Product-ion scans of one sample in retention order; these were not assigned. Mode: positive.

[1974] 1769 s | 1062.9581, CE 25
>20%:
252.0281 340.8458 343.0646 387.3806 392.4063 494.6926 618.6132 792.4712 821.8851

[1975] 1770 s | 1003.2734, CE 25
>20%:
121.0279 409.1048 985.2607
5-20%:
469.1592 986.2528

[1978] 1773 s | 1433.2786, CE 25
>20%:
109.1006 123.1161 135.1164 137.1296 149.1313 161.9824 182.0740 230.7869 286.7027 432.1101 530.1636 1022.6406 1129.8875 1193.4585 1233.9158

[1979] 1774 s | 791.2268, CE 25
>20%:
121.0277 213.0538 789.2048 791.2235
5-20%:
409.1029 697.1807
<5%:
105.9128 181.9724 208.9473 237.9957 488.1174

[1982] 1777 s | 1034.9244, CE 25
>20%:
126.8658 131.1425 153.0892 179.1858 233.9939 274.8997 306.7061 314.1927 348.0164 457.3712 689.6654 772.6945

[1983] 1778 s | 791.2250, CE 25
>20%:
121.0277 213.0540 791.2259
5-20%:
122.0302 197.0606 469.1578 666.5561 671.1960 697.1859 789.2111
<5%:
247.1543 413.7991 521.2257 647.2283 674.8782

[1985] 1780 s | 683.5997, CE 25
>20%:
143.0158 161.0267 203.0736 413.3084
5-20%:
115.0209 131.0526
<5%:
414.3153 643.4619

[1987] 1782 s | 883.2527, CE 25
>20%:
121.0277 213.0536 697.1812 883.2487
5-20%:
337.7554 353.0568 397.4008 498.7746 550.6108 571.2953 640.0924 673.6966 698.1862 729.6918

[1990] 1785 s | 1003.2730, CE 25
>20%:
121.0278 409.1057 985.2608
5-20%:
469.1623 986.2533
<5%:
143.9889 348.3088 965.7405

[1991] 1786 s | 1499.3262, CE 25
>20%:
146.0746 155.9229 169.9119 179.8148 202.9090 212.9023 273.2806 303.8054 505.9261 561.0156 736.7310 768.0940 781.3606 926.1609 1129.9028

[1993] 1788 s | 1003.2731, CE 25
>20%:
121.0279 409.1053 985.2615
5-20%:
289.0839 469.1604 1001.3452
<5%:
971.8139

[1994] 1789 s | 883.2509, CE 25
>20%:
121.0278 213.0535 697.1769 883.2492
5-20%:
122.0319 130.8453 136.0636 234.9935 265.8307 368.6761 422.2970 445.0260 490.2386 616.3729 664.4107 698.1920 712.9649 789.2116

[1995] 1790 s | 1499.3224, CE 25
>20%:
102.9210 114.1099 135.8814 195.8736 241.0568 283.7121 302.3312 313.2934 327.9476 409.0388 426.9456 512.3677 532.8597 572.3828 1030.3971 1121.7726 1129.9370 1130.5369

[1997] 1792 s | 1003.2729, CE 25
>20%:
121.0276 409.1054 985.2608
5-20%:
469.1621
<5%:
1001.1254

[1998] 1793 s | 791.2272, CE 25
>20%:
121.0277 213.0536 789.2073 791.2240
5-20%:
223.8674 264.0524 413.8610 697.1794 742.6783 773.2042
<5%:
186.1389 195.8044 203.0739 233.2369 304.9046 387.1776 476.5458 531.9960

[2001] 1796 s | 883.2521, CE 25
>20%:
121.0278 213.0540 697.1818 883.2484
5-20%:
104.0891 105.9576 214.0558 284.8041 305.8107 336.2202 423.9691 473.7111 598.2982 698.1851 790.2462 857.3926

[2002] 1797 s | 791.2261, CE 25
>20%:
121.0277 213.0535 791.2236
5-20%:
197.0596 260.7065 697.1796 698.1881 789.2108
<5%:
539.5681 731.7804

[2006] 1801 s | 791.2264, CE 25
>20%:
121.0278 213.0539 789.2113 791.2239
5-20%:
214.0558 409.1101 697.1830 698.1771
<5%:
102.9017 107.0109 108.8578 146.9565 360.0024 478.5541 489.2862 618.8343 747.3836

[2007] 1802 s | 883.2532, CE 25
>20%:
121.0279 213.0540 697.1778 883.2500
5-20%:
116.0350 184.1518 334.2344 335.6684 528.9008 698.1786 763.8077
<5%:
318.7603 346.9606

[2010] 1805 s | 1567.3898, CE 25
>20%:
181.8841 187.7182 257.5909 490.0329 555.4517 811.4150 812.1432 1129.8866 1284.7037 1308.8389 1451.2712 1496.1729

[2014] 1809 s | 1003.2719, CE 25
>20%:
121.0279 409.1052 985.2613
5-20%:
469.1651
<5%:
241.1255 427.1187 583.2310 986.2701

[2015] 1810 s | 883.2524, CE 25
>20%:
121.0277 213.0539 697.1865 883.2511
5-20%:
139.0691 160.8159 214.0578 247.9728 364.8513 394.9276 580.5307 617.0189 698.1935 789.1996

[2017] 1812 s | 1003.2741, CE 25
>20%:
121.0277 409.1047 985.2599
5-20%:
469.1611
<5%:
937.8904 1001.7083

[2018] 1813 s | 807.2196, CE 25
>20%:
213.0538 789.2076
5-20%:
121.0285 171.8032 297.2017 313.2803 436.2295 520.2980 694.8919 726.6447

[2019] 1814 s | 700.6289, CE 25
>20%:
143.0158 145.1212 203.0735 207.9339 208.0661 413.3065 423.8955 540.5150 591.9376 594.3412 683.6067
5-20%:
125.1469

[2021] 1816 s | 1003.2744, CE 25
>20%:
121.0278 409.1051 985.2584
5-20%:
469.1623
<5%:
865.2408 986.2544

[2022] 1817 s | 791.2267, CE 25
>20%:
121.0278 213.0536 789.2036 791.2238
5-20%:
156.1066 420.4711 671.1966 697.1783
<5%:
118.8862 328.6786 369.3580 391.4207 686.8113

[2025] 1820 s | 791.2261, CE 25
>20%:
121.0277 213.0537 789.2076 791.2247
5-20%:
122.0306 469.1597 646.5332 697.1808 761.3603
<5%:
195.9157 203.2119 214.0565 317.7392 661.4294 765.3303

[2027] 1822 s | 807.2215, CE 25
>20%:
213.0540 789.2084
5-20%:
100.8605 107.9337 170.2040 213.2242 264.0907 336.9052 519.8352 578.2451 760.6188 805.2333

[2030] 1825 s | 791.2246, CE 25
>20%:
121.0276 213.0531 789.2095 791.2231
5-20%:
276.9372 409.1064 430.4227 697.1738
<5%:
135.1668 150.0682 248.9258 269.2919 284.3136 316.8384 573.7731 751.9238 753.4760

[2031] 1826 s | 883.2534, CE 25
>20%:
121.0277 213.0537 697.1826 883.2484
5-20%:
106.9792 134.9618 279.9431 362.3242 474.9520 562.4796 579.9702 592.8608 642.1414 698.1794 708.2886 755.2886 760.7167

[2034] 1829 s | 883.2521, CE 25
>20%:
121.0275 213.0535 697.1833 883.2504
5-20%:
195.8431 203.0174 304.0251 344.8362 528.5837 640.2128 799.4717

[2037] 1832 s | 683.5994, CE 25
>20%:
143.0157 203.0733 413.3087
5-20%:
115.0210 125.9337 161.0270 229.8776 357.3180 365.8731 366.0523 449.2369 565.3737
<5%:
152.0860

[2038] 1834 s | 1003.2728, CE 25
>20%:
121.0278 409.1070 985.2606
5-20%:
469.1643 518.1614 602.1017 631.8042 879.2943 937.9164 968.2664
<5%:
267.3249 334.0101 339.3878

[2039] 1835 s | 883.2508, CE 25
>20%:
121.0279 213.0541 697.1840 883.2490
5-20%:
122.0323 122.0440 241.3001 294.1065 358.8093 369.8979 409.8907 411.3070 424.4968 524.8608 534.3102 564.7455 772.7209 789.2065

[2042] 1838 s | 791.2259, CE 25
>20%:
121.0277 213.0540 791.2245
5-20%:
206.1420 317.9268 396.4223 409.1107 497.9662 558.7865 697.1890 789.2012
<5%:
120.0458 146.8241 291.3376

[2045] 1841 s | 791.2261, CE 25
>20%:
121.0278 213.0542 791.2245
5-20%:
101.0929 115.8569 189.8901 196.0811 216.0851 250.8797 289.3548 378.0920 378.2065 393.0668 478.4751 670.0016 697.1750 789.2036
<5%:
309.9403 487.3868 487.4054

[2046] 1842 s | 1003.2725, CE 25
>20%:
121.0279 409.1065 469.1604 985.2605
5-20%:
135.9152 250.8056 317.3785 428.2851 505.1877 724.0170 731.6769 837.7277

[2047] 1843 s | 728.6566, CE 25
>20%:
142.8851 165.8553 376.8417 426.2545 488.5068 580.0952 580.1619 597.5897 614.9478 671.2214 678.6879 711.2070

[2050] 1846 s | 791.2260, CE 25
>20%:
121.0277 213.0535 789.2079 791.2209
5-20%:
253.2113 315.3106 583.9846 655.6349 697.1766 782.1227

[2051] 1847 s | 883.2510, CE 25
>20%:
121.0280 213.0540 697.1862 883.2489
5-20%:
171.9557 312.2146 385.7877 449.8020 653.5240 666.7173

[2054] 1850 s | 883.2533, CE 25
>20%:
121.0277 213.0544 697.1801 883.2482
5-20%:
109.0328 109.9439 175.0823 213.8104 425.3762 513.7047 529.2130 656.6011 739.3383 847.8034 880.6255

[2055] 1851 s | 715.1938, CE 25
>20%:
121.0279 697.1843 698.1877
5-20%:
105.0620 136.1224 165.8635 383.2119

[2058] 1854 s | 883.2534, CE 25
>20%:
121.0278 213.0537 698.1870 883.2466
5-20%:
190.9191 199.1757 234.9424 338.2467 357.0175 437.9962 481.8790 563.7264 595.8038 656.4997

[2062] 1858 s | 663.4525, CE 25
>20%:
132.9979 137.9337 197.9071 235.8658 340.1192 393.2219 427.9420 495.2622 524.7946 551.3380 607.3936 656.1356 663.4478

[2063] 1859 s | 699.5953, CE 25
>20%:
121.0283 170.8498 189.0125 194.2306 301.9892 387.2570 422.2885 498.7440 618.6258 623.5988 655.0831

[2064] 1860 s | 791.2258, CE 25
>20%:
121.0277 213.0548 791.2248
5-20%:
132.8254 141.1551 193.1431 209.7618 289.8783 324.1910 411.1712 478.0802 565.0057 762.6183

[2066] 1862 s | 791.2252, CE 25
>20%:
121.0278 213.0545 791.2236
5-20%:
261.0332 287.9394

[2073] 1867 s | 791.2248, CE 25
>20%:
104.0747 121.0277 173.1584 266.1912 342.6624 583.2407 791.2237

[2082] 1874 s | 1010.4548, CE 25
>20%:
124.0073 134.0986 166.1917 168.0802 184.8792 213.8939 272.1305 304.8022 341.7763 357.1974 376.1776 378.3537 477.9234 491.5721 535.2455 591.6396 700.1013 952.4072 958.5768 989.1310

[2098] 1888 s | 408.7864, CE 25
>20%:
142.1211 176.9989 262.7538 303.3013 313.0056 335.7514 336.8738

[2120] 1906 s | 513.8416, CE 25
>20%:
102.0783 104.0395 164.0636 192.9038 226.1514 258.2530 268.8602 274.7066 296.0702 302.0292 334.1133 378.3095 390.9203 391.1132 472.1848

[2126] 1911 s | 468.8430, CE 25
>20%:
117.0877 184.9823 217.9502 308.3228 329.1210

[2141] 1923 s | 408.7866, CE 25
>20%:
100.4149 214.9516 214.9614 267.7083 332.6200

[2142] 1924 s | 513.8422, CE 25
>20%:
101.6362 123.1193 138.1030 169.0286 271.3797

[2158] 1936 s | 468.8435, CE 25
>20%:
134.9655 138.9958 156.1131 156.1249 260.8293 332.3936

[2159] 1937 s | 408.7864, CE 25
>20%:
101.3964 114.6718 118.8872 120.7174 122.0368 153.2234 154.1687 155.4193 165.6079 167.6025 177.7629 178.2509 179.4330 184.5649 199.4639 227.6449

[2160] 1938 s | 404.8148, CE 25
>20%:
100.4500 111.2645 128.4789 140.5886 140.7495 168.5796

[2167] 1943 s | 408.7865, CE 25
>20%:
181.0128 270.0860 360.1593 378.8505 404.0941

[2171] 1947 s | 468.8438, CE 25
>20%:
156.9962 170.9727 199.0028 203.1826 240.7734 311.2587 406.7986

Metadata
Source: Hevea spruceana
Instrument: Thermo LTQ XL
Method: positive mode, reversed phase C18
Material: latex
Sample: chromatography: Reversed phase; CERI L-column3 C18 Metal-Free column (100 x 2mm, 2µm); sample source: Latex; species: H. spruceana
Title: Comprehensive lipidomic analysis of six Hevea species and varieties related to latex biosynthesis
